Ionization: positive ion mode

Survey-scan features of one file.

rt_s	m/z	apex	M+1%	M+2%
4	145.933	3.3e1	-	-
5	143.963	3.8e1	-	-
22	145.932	4.1e1	-	-
26	186.957	4.2e1	-	-
30	186.961	4.7e1	-	-
31	118.944	3.3e1	-	-
31	117.936	4.1e1	-	-
33	143.960	4.3e1	-	-
36	186.958	3.4e1	-	-
37	135.948	3.4e1	-	-
39	145.930	3.7e1	-	-
40	112.114	5.3e1	-	-
41	129.139	6.6e1	-	-
42	129.142	7.3e1	-	-
43	410.926	8.9e1	-	-
43	123.043	8.1e1	-	-
43	222.910	7.4e1	-	-
43	412.926	7.4e1	-	-
43	428.900	7.2e1	-	-
43	414.888	6.3e1	-	-
43	240.921	4.9e1	-	-
43	133.001	4.6e1	-	-
43	268.947	1.2e2	-	-
43	639.881	1.2e2	-	-
43	184.964	1.1e2	-	-
43	263.936	1.1e2	-	-
43	202.973	1.0e2	-	-
43	384.926	9.8e1	-	-
43	201.974	9.5e1	-	-
43	442.877	9.3e1	-	-
43	149.955	8.5e1	-	-
43	540.883	8.3e1	-	-
43	654.862	8.2e1	-	-
43	656.858	8.0e1	-	-
43	655.863	7.8e1	-	-
43	265.930	7.7e1	-	-
43	224.908	6.8e1	-	-
43	105.004	5.0e1	-	-
43	269.949	4.8e1	-	-
43	110.268	4.8e1	-	-
43	525.903	4.7e1	-	-
43	443.875	4.4e1	-	-
43	105.966	4.1e1	-	-
43	458.850	3.9e1	-	-
43	468.873	3.9e1	-	-
43	686.819	3.4e1	-	-
43	152.037	3.3e1	-	-
43	110.313	3.0e1	-	-
44	641.887	1.0e2	-	-
44	183.965	9.9e1	-	-
44	400.912	6.7e1	-	-
44	526.909	6.3e1	-	-
44	427.899	6.1e1	-	-
44	239.968	5.9e1	-	-
44	670.838	5.4e1	60	-
44	151.955	5.0e1	-	-
44	238.888	4.9e1	-	-
44	541.891	4.9e1	-	-
44	673.844	3.7e1	-	-
44	308.895	3.2e1	-	-
44	214.918	1.0e2	-	-
44	100.026	7.5e1	-	-
44	386.920	3.6e1	-	-
45	132.135	3.6e1	-	-
47	1390.325	9.4e1	-	-
47	545.741	9.0e1	-	-
47	1175.435	7.2e1	-	-
47	1177.439	7.1e1	-	-
47	528.761	6.4e1	-	-
48	601.774	1.0e2	-	-
50	275.851	7.3e1	-	-
51	174.894	8.7e1	-	-
51	105.113	1.2e2	-	-
51	104.358	9.5e1	-	-
51	104.403	5.3e1	-	-
51	120.070	3.1e1	-	-
52	102.055	9.2e1	-	-
53	457.118	7.5e1	-	-
54	263.090	8.3e1	-	-
55	191.103	1.1e2	-	-
55	264.024	6.9e1	-	-
55	1202.236	5.0e1	-	-
55	861.143	4.4e1	-	-
56	725.200	1.1e2	-	-
56	1543.373	9.6e1	-	-
56	448.164	8.6e1	-	-
56	174.041	4.3e1	-	-
56	129.021	3.5e1	-	-
56	739.165	1.2e2	-	-
56	343.124	1.2e2	-	-
56	337.089	1.1e2	29	-
56	124.041	1.0e2	-	-
56	837.137	9.1e1	-	-
56	377.055	8.0e1	-	-
56	189.041	7.8e1	-	-
56	133.061	7.1e1	-	-
56	163.063	7.0e1	-	-
56	821.186	6.4e1	-	-
56	182.031	6.2e1	-	-
56	115.042	6.0e1	-	-
